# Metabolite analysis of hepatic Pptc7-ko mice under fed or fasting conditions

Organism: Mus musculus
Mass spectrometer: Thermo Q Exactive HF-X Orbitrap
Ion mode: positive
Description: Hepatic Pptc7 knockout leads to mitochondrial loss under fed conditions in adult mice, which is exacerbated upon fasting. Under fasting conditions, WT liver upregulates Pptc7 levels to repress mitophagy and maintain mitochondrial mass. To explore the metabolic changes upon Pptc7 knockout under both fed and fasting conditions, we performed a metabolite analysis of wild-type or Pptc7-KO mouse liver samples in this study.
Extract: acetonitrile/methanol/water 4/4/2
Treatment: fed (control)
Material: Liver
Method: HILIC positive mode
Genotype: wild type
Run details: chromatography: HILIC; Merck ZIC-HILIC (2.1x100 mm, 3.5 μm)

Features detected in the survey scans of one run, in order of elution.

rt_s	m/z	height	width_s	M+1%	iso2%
74	106.0864	3.4e5	17	-	-
74	189.1230	3.9e5	7	-	-
75	605.3563	2.3e6	11	-	-
75	288.1490	4.7e5	6	-	-
75	312.2010	3.8e5	8	-	-
75	242.1053	3.3e5	10	-	-
76	525.2872	1.1e6	11	36	-
76	128.1069	9.8e5	74	-	-
76	541.2609	4.2e5	12	-	-
76	152.9481	3.4e5	30	-	-
80	256.8498	4.9e5	7	49	-
81	154.0859	1.8e6	12	9	-
81	384.7711	8.9e5	6	55	-
81	525.2588	4.1e5	22	-	-
81	653.3342	2.6e6	10	31	7
81	496.2719	2.4e6	14	31	-
81	514.2827	6.7e5	16	27	-
81	558.2462	6.4e5	15	-	-
81	669.3077	5.0e5	11	-	-
81	145.9853	4.2e5	60	-	-
81	566.3633	3.8e5	12	-	-
81	727.4643	3.3e5	16	-	-
81	731.4900	3.1e5	5	49	-
83	69.0453	1.6e6	9	-	-
84	569.3132	7.6e5	14	-	-
84	518.3143	7.4e5	27	27	-
84	585.2875	3.1e5	9	-	-
85	98.0716	7.0e5	3	-	-
85	257.9801	5.5e5	6	-	-
85	299.0068	3.3e5	4	-	-
85	134.0599	5.9e5	6	-	-
85	183.1489	3.4e5	10	-	-
87	159.0625	4.5e5	17	-	-
88	290.2683	1.2e6	38	20	-
88	115.0503	3.3e5	9	-	-
88	697.3605	1.7e6	11	41	10
88	713.3340	4.0e5	11	37	-
89	286.2735	3.4e5	27	-	-
89	172.0399	3.3e5	14	-	-
92	457.1802	1.9e6	13	23	28
